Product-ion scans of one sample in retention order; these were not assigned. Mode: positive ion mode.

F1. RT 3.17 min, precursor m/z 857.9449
+++, over 30%: m/z 244.1185, 675.3831, 857.9409
++, 10 to 30%: m/z 64.9994, 147.0583, 148.0485, 173.1143, 243.0125, 266.1068, 292.0983, 297.3232, 328.2139, 349.1489, 392.1726, 402.1630, 459.2991, 506.2442, 514.2416, 557.2642, 564.8026, 625.3214, 658.8616, 662.3000, 717.3351, 741.8599, 853.4757, 856.2856, 856.4432

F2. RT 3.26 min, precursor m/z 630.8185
+++, over 30%: m/z 215.1287
++, 10 to 30%: m/z 187.0989, 203.0937, 216.1339, 430.1448, 431.1725
+, up to 10%: m/z 129.0869, 136.0612, 166.0700, 217.0766, 243.1284, 245.0630, 260.1440, 266.1031, 280.1847, 301.0922, 336.1244, 342.1212, 400.1574, 413.1590, 421.2623, 431.1400, 448.2531, 514.2461, 524.2454, 543.2429, 594.3284, 627.3279

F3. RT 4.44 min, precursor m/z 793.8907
+++, over 30%: m/z 279.1264
++, 10 to 30%: m/z 70.8805, 92.9300, 120.0653, 136.0584, 138.0429, 147.0657, 159.0807, 199.1728, 203.0918, 229.0653, 229.1420, 262.1109, 280.1331, 310.2049, 312.1371, 350.1672, 378.2020, 426.7436, 447.2588, 470.2321, 486.2361, 591.2689, 604.3004, 623.2160, 623.6677, 682.3655, 789.3311

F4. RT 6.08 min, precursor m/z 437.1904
+++, over 30%: m/z 437.1891
+, up to 10%: m/z 107.0697, 115.0344, 116.9207, 120.0762, 133.0735, 135.0658, 141.9277, 156.0720, 168.0719, 175.0240, 182.0231, 209.0361, 211.0299, 217.0181, 226.0305, 226.9041, 229.1376, 268.1120, 276.0407, 278.9915, 280.9973, 283.9442, 304.1194, 323.1628, 342.0831, 345.0161, 407.1751

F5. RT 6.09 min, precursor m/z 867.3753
+++, over 30%: m/z 453.1615, 454.1674
++, 10 to 30%: m/z 213.1521, 366.1449, 455.1641
+, up to 10%: m/z 120.0784, 121.0695, 134.9876, 136.0611, 147.0657, 173.1171, 175.0293, 195.0836, 285.1783, 295.1064, 305.7011, 389.1711, 403.0419, 411.3012, 438.1759, 438.2136, 439.1982, 439.4773, 456.1356, 456.9721, 490.2795, 829.0075, 864.3243

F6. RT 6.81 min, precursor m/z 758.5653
+++, over 30%: m/z 184.0626
++, 10 to 30%: m/z 86.0839, 97.0025, 99.9025, 109.0226, 146.9692, 163.0631, 185.0672, 189.9776, 222.1112, 261.0208, 337.2686, 365.1753, 459.2439, 551.4932, 648.1876, 758.5601
+, up to 10%: m/z 104.0870, 129.0504, 134.9848, 262.0817, 361.2842, 518.3179, 553.4229, 570.3343, 571.3127, 590.2533, 697.4612

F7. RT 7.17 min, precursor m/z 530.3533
+++, over 30%: m/z 339.2855, 471.2780
++, 10 to 30%: m/z 98.9795, 104.0871, 115.0174, 134.0856, 134.9873, 138.9614, 162.1000, 164.0778, 176.0619, 177.0049, 194.9947, 198.9709, 199.1645, 211.0329, 266.2404, 275.1168, 302.8232, 338.1128, 340.2842, 342.3112, 366.9519, 376.2369, 421.0465, 472.2846, 515.2510, 527.3027

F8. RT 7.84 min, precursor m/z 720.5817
+++, over 30%: m/z 184.0613
++, 10 to 30%: m/z 86.0757, 134.9893, 365.2031, 577.5164
+, up to 10%: m/z 81.0621, 95.0657, 185.0669, 247.2423, 263.3188, 265.2385, 281.2569, 282.2714, 294.9373, 297.1174, 307.9955, 325.2635, 337.0894, 353.2206, 359.9626, 406.2444, 435.1450, 466.1150, 478.3184, 569.1713, 578.5078, 583.5168, 679.4711

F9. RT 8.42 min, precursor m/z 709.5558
+++, over 30%: m/z 184.0625, 353.2607, 379.2762, 380.2792
++, 10 to 30%: m/z 185.0627, 350.2141, 354.2652
+, up to 10%: m/z 178.1096, 184.0268, 186.0654, 214.0936, 232.8904, 337.0900, 343.1724, 353.1316, 354.0960, 379.1731, 379.2196, 380.3361, 381.1422, 414.1930, 429.2936, 495.3458, 523.4705, 540.1385, 564.3309, 670.9544, 707.3384

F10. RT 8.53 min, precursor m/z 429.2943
+++, over 30%: m/z 429.2948
++, 10 to 30%: m/z 92.0370, 106.0496, 118.9633, 146.0981, 149.0008, 153.0910, 185.1261, 225.0334, 231.0978, 251.0269, 255.0494, 297.1350, 309.0960, 325.2712, 375.2388, 387.0406, 415.2131, 427.3031
+, up to 10%: m/z 81.0568, 151.0414, 178.0405, 259.2831

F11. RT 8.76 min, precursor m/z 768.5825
+++, over 30%: m/z 184.0618
++, 10 to 30%: m/z 146.9681, 185.0642, 627.5300, 766.5770
+, up to 10%: m/z 81.0479, 86.0783, 95.0649, 120.9515, 121.0893, 124.9837, 163.9979, 194.9928, 305.2738, 313.2727, 323.8029, 375.2311, 377.7461, 457.2952, 533.2260, 577.5149, 585.4812, 605.5484, 628.5325, 631.5813, 707.5117, 709.4887, 768.5762

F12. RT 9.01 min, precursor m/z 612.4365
+++, over 30%: m/z 327.2208
++, 10 to 30%: m/z 104.0898, 245.1187, 251.1121, 281.9715, 311.1583, 324.1359, 328.2244, 509.4123, 553.3567, 554.3672, 577.4213
+, up to 10%: m/z 153.0591, 167.0221, 184.0566, 193.0399, 236.2184, 247.0928, 265.1129, 283.2481, 285.0006, 293.1258, 329.1479, 337.1085, 344.0901, 441.2882, 609.5016, 612.4421

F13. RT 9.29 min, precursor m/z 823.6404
+++, over 30%: m/z 184.0631
++, 10 to 30%: m/z 128.1328, 137.1113, 146.9676, 184.0914, 185.0638, 186.0604, 270.9677, 277.1680, 301.9966, 340.2820, 494.8986, 573.4767, 760.5417, 761.5305, 766.5741
+, up to 10%: m/z 97.0829, 161.0814, 162.0366, 228.9419, 415.3263, 423.6566, 442.1399, 513.1829, 570.5145, 603.5280, 647.5068, 754.5337

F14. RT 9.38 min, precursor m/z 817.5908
+++, over 30%: m/z 184.0630, 757.5150
++, 10 to 30%: m/z 86.0785, 106.9320, 123.1083, 144.1821, 164.9832, 178.1495, 185.0680, 201.1531, 224.0029, 226.9493, 367.3064, 412.0479, 512.3825, 611.5400, 626.5361, 630.5440, 630.6130, 633.5056, 652.6423, 655.6522, 755.5552, 757.5995, 758.5229, 759.5317, 761.5682, 813.6606

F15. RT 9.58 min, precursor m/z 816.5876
+++, over 30%: m/z 184.0615, 757.5104, 758.5134, 816.5848
++, 10 to 30%: m/z 113.1170, 146.9688, 164.9781, 175.1268, 185.0696, 196.1210, 207.9906, 403.2420, 633.5244, 755.5142, 756.5408, 759.5474, 760.5219, 760.5667
+, up to 10%: m/z 161.1220, 270.2193, 284.8095, 314.1427, 463.2281, 627.5403, 703.3760, 730.4619, 756.4924, 762.7188

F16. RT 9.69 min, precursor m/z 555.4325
+++, over 30%: m/z 236.1181, 254.1325
++, 10 to 30%: m/z 90.9586, 97.0829, 98.8738, 105.8817, 107.0326, 162.1141, 163.0967, 176.0934, 180.1254, 188.0562, 207.1175, 211.0384, 218.0998, 226.9519, 234.0976, 237.1273, 247.0363, 252.1134, 256.0757, 296.8163, 301.1263, 302.2108, 309.2986, 326.2885, 327.1956, 391.3307

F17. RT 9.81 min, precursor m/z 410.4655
+++, over 30%: m/z 410.4688
++, 10 to 30%: m/z 81.0533, 104.9856, 109.0809, 134.0857, 152.0892, 185.0857, 186.2068, 213.0739, 283.1712, 295.0828, 309.9427, 323.1667, 344.8429, 371.4402, 408.1830
+, up to 10%: m/z 123.1017, 127.1379, 139.9970, 162.9872, 163.0735, 185.8871, 195.0588, 243.2734, 303.1866, 374.2654, 394.2982, 407.7815

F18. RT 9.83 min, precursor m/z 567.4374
+++, over 30%: m/z 174.1167, 175.0987, 202.1131, 203.1130, 220.1245, 248.1194, 249.1234, 266.1302
++, 10 to 30%: m/z 121.0502, 145.9808, 155.1276, 159.0997, 160.0289, 192.1492, 204.1136, 221.1028, 230.1092, 267.1328, 268.1420, 282.2705, 310.3065, 324.8886, 326.3665, 328.2260, 342.7609, 346.7955, 391.3557, 451.3558

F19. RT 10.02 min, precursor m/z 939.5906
+++, over 30%: m/z 939.5976
++, 10 to 30%: m/z 176.0589, 219.1581, 472.0005, 472.2315, 508.0123, 527.2924, 528.2955, 529.3007, 529.3442, 551.3807, 581.2281, 582.2414, 584.3528, 638.2921, 694.3694, 732.4045, 750.4290, 779.6976, 806.5604, 808.9081, 935.6413
+, up to 10%: m/z 107.9519, 416.1204, 534.7963, 550.7694, 583.3682, 731.3843

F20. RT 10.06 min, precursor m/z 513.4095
+++, over 30%: m/z 513.4100
++, 10 to 30%: m/z 130.0825, 146.9983, 184.8740, 192.0275, 244.8324, 283.2581, 448.2643, 510.5423
+, up to 10%: m/z 149.0640, 173.0021, 176.0527, 189.0336, 216.9128, 233.0240, 242.8327, 255.0558, 269.2396, 283.3116, 284.2795, 294.3489, 314.1671, 352.2879, 385.2282, 468.3676, 492.5581, 502.9227, 511.5516

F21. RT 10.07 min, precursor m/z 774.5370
+++, over 30%: m/z 184.0622
++, 10 to 30%: m/z 185.0632, 731.4988
+, up to 10%: m/z 86.0748, 95.0679, 120.9493, 123.0972, 124.0697, 124.9825, 134.9850, 142.1861, 163.9942, 184.2238, 186.7826, 194.9893, 305.9273, 340.2767, 361.2922, 387.2840, 440.8163, 458.2694, 577.5214, 633.5096, 634.5200, 668.8914, 771.6271, 772.5280, 774.5419

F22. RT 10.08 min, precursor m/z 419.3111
+++, over 30%: m/z 149.0086
++, 10 to 30%: m/z 90.9603, 109.0827, 112.8821, 121.0112, 149.9875, 150.0168, 152.9826, 184.8813, 234.1539, 244.8350, 255.1220, 334.1359, 336.1793, 359.2879, 417.2323
+, up to 10%: m/z 103.9916, 216.9036, 217.0911, 244.1356, 254.1450, 269.8494, 278.1682, 279.1140, 284.1281, 317.1652, 362.1302, 378.1783

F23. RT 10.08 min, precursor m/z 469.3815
+++, over 30%: m/z 469.3814
++, 10 to 30%: m/z 149.1244, 389.1901
+, up to 10%: m/z 116.0023, 125.0591, 132.9711, 159.9578, 162.8904, 175.0869, 176.0537, 182.9978, 184.8715, 213.0038, 230.1073, 237.1048, 240.2590, 242.8358, 249.9599, 304.9713, 311.0865, 327.0012, 392.9169, 467.3820

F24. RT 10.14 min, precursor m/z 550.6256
+++, over 30%: m/z 550.6274
++, 10 to 30%: m/z 107.9500, 127.0617, 133.0723, 134.9859, 149.0131, 150.0560, 179.0847, 216.9070, 218.9143, 219.0026, 223.0666, 233.0150, 234.1452, 246.0252, 254.1709, 280.9642, 284.0349, 296.2586, 321.9099, 341.3006, 347.0169, 356.3780, 377.2225, 377.3986, 397.9817, 491.3324, 493.5513

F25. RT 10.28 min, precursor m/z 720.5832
+++, over 30%: m/z 184.0623
++, 10 to 30%: m/z 86.0804, 245.1500
+, up to 10%: m/z 60.9881, 95.0660, 101.0527, 109.0810, 124.9839, 134.9920, 159.1070, 160.0237, 203.1148, 231.0891, 255.2212, 256.8116, 279.1299, 279.2609, 280.9378, 291.2061, 310.9867, 357.2607, 400.9739, 441.2912, 447.7094, 539.4464, 561.5064, 577.5144, 605.4031

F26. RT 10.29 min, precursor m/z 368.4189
+++, over 30%: m/z 368.4196
++, 10 to 30%: m/z 87.9573, 104.9876, 157.0945, 175.1345, 176.0566, 184.8746, 228.0886, 324.3232
+, up to 10%: m/z 110.0798, 147.0705, 168.8383, 242.2758, 244.8292, 254.1295, 268.2520, 284.2961, 285.2858, 308.1566, 325.3250, 327.7786

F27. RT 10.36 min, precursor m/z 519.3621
+++, over 30%: m/z 407.2338, 519.3627
++, 10 to 30%: m/z 270.3055, 407.2782
+, up to 10%: m/z 110.1027, 114.1192, 148.9352, 153.0417, 167.9687, 173.1458, 176.1356, 177.1158, 208.8751, 239.2099, 246.0623, 280.2945, 298.1466, 311.7297, 317.1584, 326.1967, 365.9240, 398.1002, 412.8748, 422.0460, 483.1831, 493.1180, 504.2247, 516.3401

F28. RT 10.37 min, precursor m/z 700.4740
+++, over 30%: m/z 226.9369, 320.1430, 339.2827, 700.4722
++, 10 to 30%: m/z 79.0323, 157.1091, 177.0999, 184.0591, 185.8868, 221.0872, 228.1334, 239.1850, 256.1250, 257.1139, 274.8791, 275.1956, 281.1305, 290.1718, 308.2610, 340.2846, 352.7989, 358.1285, 485.3398, 500.3308, 588.3474, 640.4479, 641.4655, 643.4714

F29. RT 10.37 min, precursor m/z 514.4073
+++, over 30%: m/z 181.0379
++, 10 to 30%: m/z 59.9889, 129.9146, 137.0438, 153.0397, 182.0413, 200.0490, 206.1944, 213.9713, 255.1075, 458.2263
+, up to 10%: m/z 108.8524, 109.0475, 110.0547, 125.0437, 135.0310, 142.9289, 147.0005, 149.0104, 168.9105, 171.0541, 184.8782, 254.2751, 256.2507, 316.8292, 458.3242, 470.3137, 493.5269

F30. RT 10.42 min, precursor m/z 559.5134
+++, over 30%: m/z 559.5091
++, 10 to 30%: m/z 77.9472, 111.0540, 124.1028, 160.0234, 161.0840, 201.9460, 210.1010, 216.9156, 228.2536, 237.0255, 250.2023, 254.8747, 257.1172, 259.2222, 304.9369, 333.8602, 335.2201, 421.3481, 557.4244
+, up to 10%: m/z 89.0403, 184.8773, 229.1285, 233.0178, 283.8303, 323.2593, 362.1427, 557.4946

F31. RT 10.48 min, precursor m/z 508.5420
+++, over 30%: m/z 508.5404
++, 10 to 30%: m/z 63.8965, 119.9871, 143.0718, 176.0594, 181.0430, 184.8794, 205.1143, 233.0181, 255.0416, 256.0094, 279.2144, 282.2688, 305.1909, 315.1054, 315.1866, 426.2146, 464.8168
+, up to 10%: m/z 102.0726, 142.9275, 153.0396, 191.1691, 245.1033, 250.2373, 282.3056, 284.2823, 354.3583, 408.3600

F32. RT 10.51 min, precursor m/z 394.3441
+++, over 30%: m/z 394.3435
++, 10 to 30%: m/z 103.9939, 134.0816, 157.0947, 338.1606
+, up to 10%: m/z 116.0390, 123.0620, 126.0888, 146.9984, 168.0257, 172.9813, 195.1144, 215.2502, 222.0731, 226.9373, 239.1147, 255.0465, 265.1583, 288.8058, 312.3202, 322.2419, 326.0034, 329.0760, 336.2696, 354.1487, 355.2495, 356.2499, 375.1468

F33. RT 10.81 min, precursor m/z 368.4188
+++, over 30%: m/z 368.4214
++, 10 to 30%: m/z 87.9555, 116.0388, 162.9870, 184.9627, 211.0818
+, up to 10%: m/z 134.0050, 141.1141, 142.0864, 143.0621, 175.1345, 176.0565, 199.0297, 217.0738, 224.8723, 282.2985, 299.1155, 319.3573, 324.3181, 325.3321, 353.1650, 366.6509

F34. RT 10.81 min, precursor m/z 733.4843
+++, over 30%: m/z 184.0609, 733.4844
++, 10 to 30%: m/z 97.0849, 124.9833, 146.9982, 186.1120, 226.9442, 252.8697, 271.8750, 283.2478, 298.0884, 299.0956, 307.1418, 342.8850, 621.3486
+, up to 10%: m/z 156.9624, 174.9398, 175.9431, 178.1042, 185.0668, 213.9772, 218.9053, 228.9480, 279.0783, 342.3331, 344.9053, 358.9417, 476.9374

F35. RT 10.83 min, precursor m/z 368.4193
+++, over 30%: m/z 368.4201
++, 10 to 30%: m/z 103.9918, 165.0675, 168.0283, 176.0594, 183.1811, 198.1195, 324.3154
+, up to 10%: m/z 80.9316, 82.9239, 104.9836, 128.9355, 147.0634, 147.1020, 148.1068, 184.8748, 188.0619, 195.9567, 270.1245, 280.1252, 295.1955, 301.1168, 320.3461, 366.2252, 366.2746

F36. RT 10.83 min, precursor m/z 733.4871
+++, over 30%: m/z 184.0627, 733.4814
++, 10 to 30%: m/z 128.9400, 259.0977, 297.0831, 298.0956, 394.2864, 673.4542, 674.4639
+, up to 10%: m/z 97.0830, 120.9734, 158.9515, 175.1215, 185.0678, 216.9208, 218.9085, 226.9430, 233.0201, 265.1494, 297.9377, 337.0939, 353.1487, 359.1870, 471.3282, 505.2081, 617.3844, 634.9686, 714.9161

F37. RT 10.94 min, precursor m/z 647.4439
+++, over 30%: m/z 647.4421
++, 10 to 30%: m/z 121.0474, 123.0682, 126.0259, 128.9328, 132.9782, 134.9893, 144.0647, 157.1141, 166.9317, 176.0272, 183.0649, 190.0130, 216.9085, 226.0480, 230.0649, 253.0716, 286.1357, 316.1710, 319.0726, 339.1107, 402.7140, 411.1674, 451.2523, 478.9227, 535.3209, 535.3718, 591.3943

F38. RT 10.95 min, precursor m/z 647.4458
+++, over 30%: m/z 647.4461
++, 10 to 30%: m/z 80.9278, 208.0582, 535.3194, 536.3140
+, up to 10%: m/z 143.0713, 158.9636, 160.0171, 165.0440, 176.0562, 177.0521, 191.0035, 208.8805, 216.9076, 233.0108, 280.1876, 282.2779, 293.2543, 318.0046, 337.0965, 365.9425, 425.2041, 429.0496, 461.3544, 474.2487, 557.5358, 585.4630, 589.4331

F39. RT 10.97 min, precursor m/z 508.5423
+++, over 30%: m/z 508.5392
++, 10 to 30%: m/z 115.0554, 117.0451, 133.0764, 140.8138, 145.0470, 148.9251, 162.9789, 176.0539, 178.0081, 184.8774, 198.2054, 210.0830, 228.2289, 229.2271, 247.1231, 253.8340, 258.2620, 277.7931, 284.2869, 372.0711, 381.3251, 392.3410, 449.2733, 453.7932, 505.5277
+, up to 10%: m/z 168.8842, 185.8735

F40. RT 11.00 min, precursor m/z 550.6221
+++, over 30%: m/z 550.6295
++, 10 to 30%: m/z 90.9661, 103.9895, 104.9874, 133.0674, 156.1239, 158.9485, 160.0181, 171.0071, 177.1235, 184.8797, 216.9182, 217.0646, 219.0844, 245.9591, 252.8692, 254.2811, 255.0489, 270.2707, 276.0435, 296.3135, 311.0242, 355.0723, 411.3246, 445.1541, 466.8662, 485.3567, 508.5517

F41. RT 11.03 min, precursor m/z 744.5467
+++, over 30%: m/z 184.0613, 251.0829
++, 10 to 30%: m/z 121.0827, 123.1010, 134.9838, 158.9539, 198.8497, 218.9201, 223.0882, 223.8807, 265.1839, 265.9873, 269.0977, 270.0989, 274.8727, 291.9355, 295.1132, 312.2812, 325.9420, 337.1118, 441.2503, 514.0978, 559.4950, 603.5298, 604.5339, 605.5464, 683.5067, 687.4915

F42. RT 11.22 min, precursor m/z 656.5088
+++, over 30%: m/z 225.0664
++, 10 to 30%: m/z 179.0600, 197.0726, 207.0531, 216.9147, 226.0678, 243.0768, 337.1960, 546.3723
+, up to 10%: m/z 120.9712, 124.0719, 133.0541, 147.0031, 151.0723, 158.9478, 161.0538, 190.0093, 209.0593, 231.0103, 233.1121, 279.0680, 282.2653, 292.9284, 310.2121, 355.2104, 434.2672, 467.3241, 543.0348

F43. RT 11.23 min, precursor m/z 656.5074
+++, over 30%: m/z 225.0664
++, 10 to 30%: m/z 179.0571, 189.0477, 216.9117, 226.0730, 264.1149, 337.1915, 355.2110
+, up to 10%: m/z 105.0507, 126.0886, 174.0364, 177.0931, 180.0569, 181.0640, 190.0060, 197.0684, 198.0689, 207.0591, 224.9945, 239.9728, 243.0787, 265.1178, 337.0971, 453.8750, 467.4427, 470.3483, 602.1030, 654.4607

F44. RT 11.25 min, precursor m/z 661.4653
+++, over 30%: m/z 225.0660, 661.4633
++, 10 to 30%: m/z 226.0726, 489.3154, 549.3395, 601.4438, 658.5044
+, up to 10%: m/z 104.9837, 134.9943, 161.0473, 179.0591, 180.0652, 189.0467, 190.0098, 207.0558, 209.0594, 243.0785, 299.1091, 302.0076, 437.2116, 490.3180, 546.3804, 548.3571, 551.3275, 602.4440, 603.4409, 604.4477, 621.1393

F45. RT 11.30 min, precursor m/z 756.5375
+++, over 30%: m/z 184.0625, 756.5406
++, 10 to 30%: m/z 95.0677, 109.0828, 120.9710, 124.0695, 146.9643, 181.1308, 207.1232, 215.1622, 216.9136, 216.9477, 225.0779, 226.9422, 229.1855, 257.1329, 259.9779, 283.1071, 320.1426, 321.1448, 330.0569, 338.2988, 500.3234, 551.4977, 559.5237, 644.3885, 645.4293, 685.4332

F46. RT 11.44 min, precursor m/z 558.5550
+++, over 30%: m/z 226.9444, 558.5586
++, 10 to 30%: m/z 90.9531, 123.0223, 124.0255, 136.9510, 138.0443, 162.9848, 177.1056, 187.0954, 189.0502, 203.0609, 211.9959, 215.0840, 242.8334, 246.9274, 259.9528, 279.9756, 307.9301, 319.1163, 346.1474, 346.8357, 375.9674, 381.3289, 389.1755, 392.7879, 480.8534, 514.3013

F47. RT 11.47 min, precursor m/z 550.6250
+++, over 30%: m/z 550.6263
++, 10 to 30%: m/z 133.0699, 135.0681, 162.0367, 215.0079, 215.9855, 230.9709, 235.1805, 254.2784, 278.1354, 296.2447, 315.9913, 408.3593, 436.5027, 466.2015, 506.7458, 520.5681
+, up to 10%: m/z 175.0214, 181.0347, 184.8757, 188.1626, 195.9565, 199.1588, 211.9985, 226.9430, 428.9763, 471.8500, 547.6255

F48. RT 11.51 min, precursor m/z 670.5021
+++, over 30%: m/z 670.5031
++, 10 to 30%: m/z 129.9557, 166.0883, 169.1849, 176.0503, 207.0923, 216.9090, 226.9394, 233.9052, 276.1101, 300.8894, 304.9097, 313.0234, 321.9186, 363.9046, 424.9352, 429.2325, 450.8740, 558.3760, 559.3746, 559.3928
+, up to 10%: m/z 134.9861, 221.1794, 260.9411, 290.1352, 347.0654, 372.8940, 560.3813

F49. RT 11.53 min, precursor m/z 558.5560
+++, over 30%: m/z 80.9302, 90.9611, 107.9542, 132.9715, 135.9941, 137.9673, 146.9984, 162.9873, 173.9764, 176.0251, 177.0977, 200.0888, 205.0801, 216.9130, 218.9057, 226.9384, 278.1855, 288.9410, 297.0669, 346.9653, 351.1734, 394.2273, 400.1622, 433.8658, 440.9962, 555.4789, 556.3132, 558.5483

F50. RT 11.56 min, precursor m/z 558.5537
+++, over 30%: m/z 226.9417, 558.5574
++, 10 to 30%: m/z 80.9279, 87.0274, 103.9917, 134.9906, 158.9563, 178.1041, 216.9131, 218.9111, 235.9035, 244.8383, 253.9361, 258.0072, 263.9420, 268.9534, 281.2405, 287.1152, 295.9059, 312.0352, 347.8687, 352.8852, 362.9223, 371.1601, 378.6814, 431.0951, 437.1672, 491.0851

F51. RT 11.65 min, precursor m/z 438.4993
+++, over 30%: m/z 438.5006
++, 10 to 30%: m/z 106.8580, 109.0602, 160.0261, 176.0558, 186.8760, 356.0967, 371.1760, 372.1648, 378.1445
+, up to 10%: m/z 128.9332, 134.9861, 182.9552, 184.8775, 186.2180, 190.0711, 212.2275, 254.1519, 255.1290, 255.9108, 270.3042, 290.1486, 293.0817, 315.1865, 327.1566, 334.2131, 411.1969, 426.1160

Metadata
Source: Homo sapiens
Instrument: maXis
Study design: Cross-sectional and some longitudinal sputum samples from adult patients were profiled by untargeted LC-MS/MS to relate sputum metabolome to disease severity and microbiome. Samples were extracted with ethyl acetate/methanol and with ethanol.
Method: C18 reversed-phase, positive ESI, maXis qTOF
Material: sputum
Data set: Cross Sectional CF Sputum Samples
Accession: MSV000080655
